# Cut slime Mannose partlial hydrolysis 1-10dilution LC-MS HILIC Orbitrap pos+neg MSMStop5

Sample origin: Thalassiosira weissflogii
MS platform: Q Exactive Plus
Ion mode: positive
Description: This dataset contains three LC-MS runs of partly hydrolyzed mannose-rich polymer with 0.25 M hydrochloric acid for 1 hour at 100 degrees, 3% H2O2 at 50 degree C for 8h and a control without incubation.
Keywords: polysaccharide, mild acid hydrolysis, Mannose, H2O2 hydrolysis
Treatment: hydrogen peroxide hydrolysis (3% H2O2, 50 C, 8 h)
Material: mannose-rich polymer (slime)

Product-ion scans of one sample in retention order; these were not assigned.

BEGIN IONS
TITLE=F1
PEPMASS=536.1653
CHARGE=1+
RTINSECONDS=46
73.0474 12
91.0579 11
149.0448 18
167.0555 34
168.0549 4
221.0837 3
223.0635 6
225.0426 3
239.0950 11
281.0502 11
282.0515 2
299.0616 100
300.0621 22
301.0592 6
344.9758 20
345.9771 5
359.0284 13
360.0291 4
415.0367 15
416.0377 5
417.0356 2
END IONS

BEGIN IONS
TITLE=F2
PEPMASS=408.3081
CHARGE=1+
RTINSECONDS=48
57.0707 9
81.0191 100
89.0603 27
94.0268 35
108.0422 7
133.0859 9
136.0738 9
150.0892 10
164.1046 11
178.1209 9
206.1506 9
250.1779 70
251.1820 8
256.8922 13
266.1734 10
272.8654 7
278.9033 11
300.8852 62
302.8821 26
322.8660 51
338.8412 37
360.8503 8
END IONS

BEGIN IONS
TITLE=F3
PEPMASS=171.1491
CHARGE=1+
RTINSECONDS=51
55.0549 1
67.0550 1
72.0450 18
83.0860 4
89.0714 44
93.0703 3
95.0858 1
107.0858 3
109.1016 6
111.0806 1
125.0963 2
135.0810 2
153.0910 4
155.0707 1
155.1062 1
171.1492 100
END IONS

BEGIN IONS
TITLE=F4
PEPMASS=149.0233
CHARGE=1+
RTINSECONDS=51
64.9280 6
65.0393 1
105.9541 4
121.0286 11
123.9646 49
124.9683 6
132.1023 1
146.9806 1
149.0234 100
END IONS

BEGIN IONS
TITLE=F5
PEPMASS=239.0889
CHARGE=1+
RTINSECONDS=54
57.0343 1
57.0705 2
59.0499 18
62.9823 2
68.0091 2
81.0704 2
87.0448 5
89.0602 47
90.9770 12
95.0858 3
103.0755 3
109.1017 3
121.1014 2
123.1162 2
133.0862 13
141.0559 1
163.1486 2
222.9075 53
228.8811 2
237.1067 1
237.1464 7
239.0888 100
END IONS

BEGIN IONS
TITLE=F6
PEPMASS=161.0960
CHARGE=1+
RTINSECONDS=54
53.9491 2
57.0706 3
72.0451 12
89.0600 3
90.9771 12
91.9806 6
92.9813 3
102.0920 3
103.0951 5
105.0706 5
114.0666 26
117.0700 3
119.0854 5
131.0852 3
133.0647 42
159.1164 5
159.1576 86
161.0962 100
END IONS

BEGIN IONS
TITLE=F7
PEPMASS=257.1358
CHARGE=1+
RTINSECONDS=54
57.0706 3
71.0861 2
89.0604 2
98.9845 2
109.1012 2
129.0516 1
133.0859 2
140.9590 6
144.1745 5
230.2459 1
238.8813 2
255.1214 3
255.2511 7
257.1359 100
END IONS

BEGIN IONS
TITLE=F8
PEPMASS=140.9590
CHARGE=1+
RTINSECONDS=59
54.9408 1
65.0584 1
87.9704 1
95.0609 1
97.1017 1
113.9640 5
116.9721 30
118.9676 14
121.0399 24
122.0434 2
124.0875 2
139.0202 2
139.0503 11
140.9590 100
END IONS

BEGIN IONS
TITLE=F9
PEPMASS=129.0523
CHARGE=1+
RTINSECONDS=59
57.0707 70
62.9824 4
69.0344 2
69.0706 4
74.0971 100
83.0861 5
86.0971 31
88.9259 2
112.0760 33
127.1229 21
129.0524 43
END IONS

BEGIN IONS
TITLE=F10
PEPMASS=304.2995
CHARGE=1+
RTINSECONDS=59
58.0659 4
59.0499 2
85.1017 1
89.0602 1
91.0547 16
92.0579 2
111.1173 1
111.9579 1
112.1377 1
113.0600 2
200.9256 2
212.2372 18
213.2403 1
218.9360 5
280.9102 1
304.2996 100
END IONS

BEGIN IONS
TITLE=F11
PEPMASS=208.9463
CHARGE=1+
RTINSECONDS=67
55.0550 2
57.0706 7
59.0499 8
73.0653 2
80.9484 3
81.0706 3
82.9453 3
89.0602 35
95.0859 3
103.0758 3
107.0855 3
109.1016 3
123.0807 2
133.0862 2
140.9590 100
141.9585 6
162.9413 6
163.1493 3
173.1331 3
191.1432 4
207.0987 8
207.1363 4
END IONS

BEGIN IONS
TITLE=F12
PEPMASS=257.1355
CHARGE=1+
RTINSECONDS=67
56.0251 1
57.0705 2
71.0861 4
80.9483 2
97.1014 1
98.9843 1
140.9591 7
144.1743 6
197.1148 2
205.1576 1
238.8808 5
255.1207 2
255.2516 5
257.1357 100
END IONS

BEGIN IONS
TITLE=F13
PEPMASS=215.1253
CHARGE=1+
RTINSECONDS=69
57.0706 1
80.9484 17
88.0760 1
90.9771 5
95.0494 1
111.0442 1
141.0003 7
155.0701 2
158.0272 4
173.0809 3
213.1102 3
213.1459 1
215.1253 100
END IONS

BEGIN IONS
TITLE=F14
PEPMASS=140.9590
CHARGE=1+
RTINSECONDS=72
60.0452 2
72.0814 2
83.0859 1
100.0508 2
114.9072 2
116.9722 30
118.9678 13
121.0399 31
122.0432 3
131.9745 2
139.0500 11
140.9590 100
END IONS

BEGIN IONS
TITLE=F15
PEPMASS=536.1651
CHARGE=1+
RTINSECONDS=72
73.0473 7
91.0579 17
149.0449 16
167.0554 37
168.0555 4
221.0840 3
223.0637 7
225.0428 4
239.0949 10
281.0501 11
299.0615 100
300.0620 23
301.0599 7
344.9761 20
345.9763 5
359.0281 13
360.0285 3
400.8445 2
415.0367 15
416.0368 5
417.0344 2
422.8266 2
END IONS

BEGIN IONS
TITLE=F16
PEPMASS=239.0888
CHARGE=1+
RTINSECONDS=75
57.0707 2
59.0499 25
87.0448 2
89.0602 38
90.9772 16
95.0856 2
103.0757 5
109.1018 3
121.1017 3
133.0858 13
177.7830 2
222.9075 67
233.2253 2
237.1472 3
239.0883 100
END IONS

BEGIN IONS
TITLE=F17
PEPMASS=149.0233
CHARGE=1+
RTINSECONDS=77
64.9280 7
105.9541 4
121.0287 12
123.9646 58
124.9683 5
132.1017 1
146.9807 1
149.0234 100
END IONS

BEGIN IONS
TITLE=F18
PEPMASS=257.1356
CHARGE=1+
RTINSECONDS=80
57.0705 3
71.0861 2
80.9484 6
89.0599 1
96.0450 1
98.9846 2
122.9247 1
129.0540 2
140.9592 15
144.1749 2
152.1295 1
189.0522 1
190.0168 1
197.1155 1
223.1328 2
224.9286 1
230.2491 1
238.8808 4
255.1195 2
255.2504 6
257.1359 100
END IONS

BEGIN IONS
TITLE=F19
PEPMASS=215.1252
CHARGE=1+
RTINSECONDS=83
57.0707 1
80.9484 30
88.0762 1
90.9772 11
95.0492 1
98.9843 1
111.0443 2
141.0004 8
155.0702 3
158.0271 5
173.0811 2
213.1105 3
213.1450 1
215.1254 100
END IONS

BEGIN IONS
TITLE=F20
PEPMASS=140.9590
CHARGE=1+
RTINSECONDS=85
69.0454 19
72.0450 8
72.0813 2
83.0866 2
98.0334 2
98.9617 2
113.9637 8
116.9722 29
118.9674 13
121.0399 25
122.0435 2
129.1428 2
131.9742 2
139.0501 9
139.0755 2
139.0982 2
140.9590 100
END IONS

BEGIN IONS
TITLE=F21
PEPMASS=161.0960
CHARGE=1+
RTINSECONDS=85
57.0706 4
69.0372 3
70.9994 2
72.0450 6
90.9771 15
91.9806 6
102.0919 6
103.0951 6
105.0704 3
114.0663 21
119.0857 13
121.0650 5
131.0858 4
133.0649 36
133.1016 10
136.9769 4
159.1164 7
159.1575 86
161.0961 100
END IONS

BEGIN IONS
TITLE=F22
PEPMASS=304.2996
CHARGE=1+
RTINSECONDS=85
57.0706 1
58.0659 5
59.0498 1
71.0859 1
89.0600 1
91.0546 19
104.1245 1
107.0859 1
113.0599 2
198.9125 1
200.9253 2
212.2372 14
213.2410 2
218.9362 4
230.0668 1
262.9009 5
280.9100 6
304.2997 100
END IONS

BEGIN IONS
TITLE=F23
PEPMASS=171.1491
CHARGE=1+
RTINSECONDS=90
67.0551 2
72.0451 15
83.0861 4
89.0715 43
90.0747 1
93.0703 2
95.0858 1
97.1016 1
107.0858 3
109.1014 5
111.0445 1
125.0965 4
135.0805 2
148.9771 2
153.0912 4
157.0494 1
171.1492 100
END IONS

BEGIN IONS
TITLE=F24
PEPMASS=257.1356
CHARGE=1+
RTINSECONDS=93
57.0705 2
64.0344 1
67.0769 5
71.0863 1
80.9485 10
82.9453 2
98.9847 2
140.9590 22
144.1745 6
238.8819 2
255.1193 4
255.1595 1
255.2515 6
257.1359 100
END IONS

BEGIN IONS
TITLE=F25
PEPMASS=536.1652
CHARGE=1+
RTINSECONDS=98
73.0474 8
91.0579 17
149.0450 15
167.0555 41
168.0559 4
223.0635 7
225.0426 3
239.0951 10
281.0505 11
299.0616 100
300.0623 22
301.0600 7
344.9764 21
345.9765 5
346.9709 3
359.0281 12
360.0281 3
400.8452 3
415.0366 15
416.0372 6
417.0367 2
422.8256 3
END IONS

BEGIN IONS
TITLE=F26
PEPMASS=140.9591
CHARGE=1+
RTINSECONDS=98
60.0453 1
69.0455 3
72.0449 1
75.8908 1
95.0493 2
95.0860 3
112.9662 1
113.9640 6
116.9722 26
118.9676 12
121.0398 20
122.0437 4
131.9737 1
139.0504 12
139.0757 2
140.9590 100
END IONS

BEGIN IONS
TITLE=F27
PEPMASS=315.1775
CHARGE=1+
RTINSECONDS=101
102.0918 13
123.1166 4
162.9417 1
206.8130 1
238.8818 2
240.9169 1
256.8927 7
308.6943 1
313.1620 4
313.2012 1
313.2337 7
315.1772 100
END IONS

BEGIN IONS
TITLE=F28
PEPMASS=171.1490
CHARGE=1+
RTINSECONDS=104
55.0549 1
67.0550 2
69.0705 2
72.0451 15
83.0859 4
89.0715 43
93.0703 1
107.0859 3
109.1013 4
111.0805 1
125.0965 3
135.0806 2
148.9770 2
153.0911 3
171.1493 100
END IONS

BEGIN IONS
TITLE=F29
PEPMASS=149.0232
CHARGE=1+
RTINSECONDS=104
64.9280 7
105.9542 3
121.0286 11
121.0651 1
123.9646 52
124.9683 5
146.9807 2
149.0234 100
END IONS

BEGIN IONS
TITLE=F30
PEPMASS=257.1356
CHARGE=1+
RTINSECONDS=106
57.0707 2
61.9562 1
71.0862 2
80.9481 4
87.9936 1
95.0859 1
98.9844 2
129.0527 1
133.1017 1
140.9592 14
144.1747 5
223.1676 1
238.8817 3
255.1197 2
255.2513 7
257.1358 100
END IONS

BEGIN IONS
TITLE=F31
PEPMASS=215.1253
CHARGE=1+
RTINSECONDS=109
53.0393 1
57.0708 2
80.9485 27
88.0761 1
90.9772 10
95.0495 1
111.0443 1
141.0004 8
155.0702 2
158.0271 5
173.0811 2
213.1097 3
215.1254 100
END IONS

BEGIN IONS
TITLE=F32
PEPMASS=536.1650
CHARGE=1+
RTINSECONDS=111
73.0473 6
91.0579 18
149.0448 13
167.0554 43
168.0555 4
221.0837 3
223.0635 7
225.0426 4
239.0948 10
281.0503 11
282.0504 3
299.0614 100
300.0620 21
301.0591 6
344.9760 19
345.9767 5
359.0281 12
360.0280 4
400.8441 4
415.0367 14
416.0372 5
422.8258 4
END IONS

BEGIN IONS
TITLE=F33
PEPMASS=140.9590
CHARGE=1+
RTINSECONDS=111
58.9246 1
69.0453 1
72.0812 2
72.9376 1
95.0492 1
95.0608 3
96.0214 2
113.9637 6
116.9724 23
118.9676 9
121.0398 38
122.0431 6
131.9745 2
139.0501 38
139.0746 2
140.9590 100
END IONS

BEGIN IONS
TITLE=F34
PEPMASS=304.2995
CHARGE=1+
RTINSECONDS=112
50.0152 1
58.0659 5
59.0499 1
71.0859 1
89.0607 1
91.0546 19
98.9989 1
111.1177 1
112.9097 1
113.0599 1
114.0587 1
142.9385 2
200.9261 2
212.2372 18
213.2408 2
218.9360 2
244.9327 6
262.8991 1
266.9164 1
280.9108 5
304.2997 100
END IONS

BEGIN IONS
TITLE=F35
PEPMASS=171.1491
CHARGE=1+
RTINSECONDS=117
62.9825 1
69.0705 1
72.0450 17
83.0860 4
89.0715 43
95.0860 2
107.0858 2
109.1016 3
125.0963 3
148.9769 1
153.0910 3
171.1492 100
END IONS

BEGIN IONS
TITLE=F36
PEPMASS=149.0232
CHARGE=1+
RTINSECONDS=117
64.9281 6
105.9539 3
121.0288 10
121.0648 1
123.9646 54
124.9683 5
132.1022 1
149.0234 100
END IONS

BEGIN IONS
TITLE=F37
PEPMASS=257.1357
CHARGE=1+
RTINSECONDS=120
57.0706 2
69.0343 1
71.0861 2
80.9482 2
98.9844 2
122.9248 1
140.9591 12
144.1744 4
177.0923 1
197.1155 2
238.8819 5
255.1194 2
255.2511 8
257.1358 100
END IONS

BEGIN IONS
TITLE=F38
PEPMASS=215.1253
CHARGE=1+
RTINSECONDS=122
57.0707 2
80.9484 29
88.0762 1
90.9772 11
95.0495 1
111.0442 1
141.0005 7
155.0703 2
158.0271 4
173.0814 3
213.1099 3
215.1254 100
END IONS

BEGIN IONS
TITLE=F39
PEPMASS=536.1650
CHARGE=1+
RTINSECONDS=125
73.0473 6
91.0578 18
149.0449 14
167.0554 39
168.0553 4
221.0842 2
223.0637 6
225.0425 3
239.0948 11
281.0503 12
299.0614 100
300.0619 22
301.0594 6
330.8882 2
344.9762 20
345.9768 5
359.0281 12
360.0280 3
400.8444 6
415.0363 14
416.0370 6
422.8270 5
END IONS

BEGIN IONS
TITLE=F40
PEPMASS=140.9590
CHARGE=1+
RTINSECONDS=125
60.0452 3
69.0455 2
72.0813 2
81.0705 2
83.0501 1
95.0860 1
98.9617 1
113.9636 3
116.9722 21
118.9675 11
121.0397 24
122.0431 2
139.0499 15
140.9590 100
END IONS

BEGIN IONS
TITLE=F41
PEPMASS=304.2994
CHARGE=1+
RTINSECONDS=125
58.0659 4
59.0499 1
80.9480 1
89.0604 1
90.0639 1
91.0547 16
111.1173 1
113.0602 1
142.9384 2
200.9259 2
212.2372 16
213.2392 1
218.9353 1
244.9326 3
262.8997 1
280.9103 5
304.2997 100
END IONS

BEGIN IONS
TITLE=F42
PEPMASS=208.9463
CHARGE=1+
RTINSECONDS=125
55.0550 3
57.0706 7
59.0499 8
80.9484 15
81.0705 2
82.9454 13
89.0602 31
93.0703 3
95.0860 7
101.0965 4
107.0856 2
121.0648 2
133.0858 3
133.1013 3
140.9590 100
141.9583 2
149.0958 6
149.1325 3
151.1121 3
162.9409 7
207.0988 3
207.1753 3
END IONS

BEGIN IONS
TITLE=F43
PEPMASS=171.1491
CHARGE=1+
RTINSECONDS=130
55.0550 1
67.0549 1
72.0450 15
83.0860 3
89.0714 42
90.0746 1
107.0858 1
109.1018 5
125.0964 2
153.0911 3
171.1491 100
END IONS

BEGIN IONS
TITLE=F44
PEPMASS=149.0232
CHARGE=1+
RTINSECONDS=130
64.9281 5
105.9539 3
121.0287 11
123.9645 50
124.9681 3
132.1026 1
146.9805 1
149.0234 100
END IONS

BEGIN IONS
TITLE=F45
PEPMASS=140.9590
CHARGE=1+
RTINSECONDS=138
72.0814 2
95.0610 1
95.0861 2
106.1096 1
113.9643 3
115.9645 1
116.9720 17
118.9675 7
121.0398 17
122.0432 1
124.0864 1
131.1523 1
139.0500 12
139.0759 2
140.9590 100
END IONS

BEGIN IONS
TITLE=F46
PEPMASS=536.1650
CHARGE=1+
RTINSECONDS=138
73.0474 7
91.0578 18
149.0448 14
167.0555 40
168.0552 4
221.0835 3
223.0634 5
225.0425 4
239.0951 10
281.0504 11
299.0615 100
300.0620 23
301.0597 7
330.8879 8
344.9762 20
345.9771 5
359.0278 13
360.0278 3
400.8452 5
415.0370 13
416.0376 5
422.8247 5
END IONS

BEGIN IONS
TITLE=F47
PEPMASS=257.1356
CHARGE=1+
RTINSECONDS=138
57.0707 2
60.9487 1
71.0861 2
80.9482 2
85.1017 1
95.0855 1
98.9845 2
99.9879 1
122.9249 1
133.0863 1
140.9590 11
144.1744 5
150.9992 1
234.0519 1
238.8812 5
255.1210 4
255.2509 6
257.1358 100
END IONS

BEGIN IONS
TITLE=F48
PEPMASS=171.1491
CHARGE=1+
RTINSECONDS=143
55.0549 1
67.0548 1
72.0451 14
83.0860 4
89.0715 42
90.0749 1
107.0860 3
109.1018 4
125.0962 2
135.0802 2
153.0903 3
155.1071 1
171.1492 100
END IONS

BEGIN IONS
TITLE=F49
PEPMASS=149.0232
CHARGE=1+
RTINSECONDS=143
64.9279 4
105.9540 2
121.0285 11
121.0650 1
122.0318 1
123.9645 45
124.9679 4
132.1024 1
146.9804 1
149.0234 100
END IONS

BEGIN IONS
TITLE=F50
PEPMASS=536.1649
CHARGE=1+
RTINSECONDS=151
73.0473 6
91.0579 18
149.0448 16
167.0554 40
168.0554 4
221.0845 3
223.0635 7
225.0437 3
239.0949 10
281.0504 10
299.0615 100
300.0622 25
301.0590 8
330.8869 3
344.9761 23
345.9757 5
359.0283 12
360.0301 3
400.8445 7
415.0370 15
416.0370 5
422.8264 7
END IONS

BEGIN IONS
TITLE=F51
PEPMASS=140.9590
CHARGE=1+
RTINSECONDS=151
60.0449 1
69.0454 2
72.0814 1
95.0859 2
116.9219 1
116.9721 17
118.9676 5
121.0398 15
122.0431 2
139.0500 11
139.0757 2
140.9590 100
END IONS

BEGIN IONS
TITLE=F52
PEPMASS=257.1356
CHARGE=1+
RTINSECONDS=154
57.0705 2
59.9345 1
71.0860 4
80.9484 1
98.9844 2
122.9248 2
140.9591 11
144.1746 5
197.1145 1
238.8812 6
255.1202 2
255.2510 6
257.1357 100
END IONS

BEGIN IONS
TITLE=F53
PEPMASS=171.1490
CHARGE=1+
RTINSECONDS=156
72.0450 17
83.0859 5
89.0714 48
95.0858 1
107.0859 1
109.1015 5
125.0964 1
135.0804 1
148.9768 1
153.0906 4
171.1491 100
END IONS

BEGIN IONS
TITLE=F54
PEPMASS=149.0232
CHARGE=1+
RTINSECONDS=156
64.9280 9
105.9540 5
121.0285 10
121.0649 1
123.9645 62
124.9681 6
146.9802 1
149.0233 100
END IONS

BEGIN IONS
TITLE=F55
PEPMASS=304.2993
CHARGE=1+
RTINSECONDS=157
57.0707 1
57.9345 1
58.0657 5
59.0498 1
71.0059 1
91.0546 17
113.0599 4
142.9383 2
154.0864 1
200.9253 1
212.2373 20
213.2397 2
218.9360 4
238.8799 1
242.9147 1
262.9006 3
280.9091 4
304.2994 100
END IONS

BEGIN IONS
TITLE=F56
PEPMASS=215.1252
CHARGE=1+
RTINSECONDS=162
53.0394 1
57.0707 1
80.9484 29
88.0762 1
90.9772 9
95.0495 1
111.0444 2
141.0004 9
142.0034 1
155.0707 2
158.0271 6
173.0809 3
213.1097 3
213.1441 1
215.1253 100
END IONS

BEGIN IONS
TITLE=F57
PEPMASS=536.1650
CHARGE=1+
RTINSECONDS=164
73.0473 6
91.0578 17
149.0448 13
167.0554 43
168.0562 4
221.0841 3
223.0635 7
225.0426 3
239.0948 10
281.0500 10
299.0614 100
300.0619 22
301.0590 7
344.9760 21
345.9756 5
359.0278 13
360.0297 4
382.8333 3
400.8444 7
415.0367 15
416.0370 5
422.8257 6
END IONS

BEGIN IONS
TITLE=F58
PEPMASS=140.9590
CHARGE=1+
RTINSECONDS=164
59.0223 1
60.0451 1
82.0597 1
116.9720 13
118.9676 7
121.0399 14
124.0387 1
139.0503 7
139.0756 1
139.0955 1
140.9590 100
END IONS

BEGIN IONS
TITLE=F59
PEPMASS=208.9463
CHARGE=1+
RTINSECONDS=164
57.0707 5
59.0499 6
80.9484 9
82.9454 8
89.0602 28
95.0859 2
101.0967 3
140.9590 100
149.0961 2
151.1114 2
162.9412 6
207.0985 6
END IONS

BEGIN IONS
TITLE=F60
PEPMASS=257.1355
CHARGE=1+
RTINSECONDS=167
57.0704 2
71.0862 2
72.9119 1
73.0110 1
80.9483 4
95.0858 1
98.9847 1
122.9245 2
133.0114 1
140.9591 9
144.1745 5
155.0407 1
160.9371 1
197.1149 2
230.2495 1
238.8822 6
255.1179 1
255.2515 8
257.1358 100
END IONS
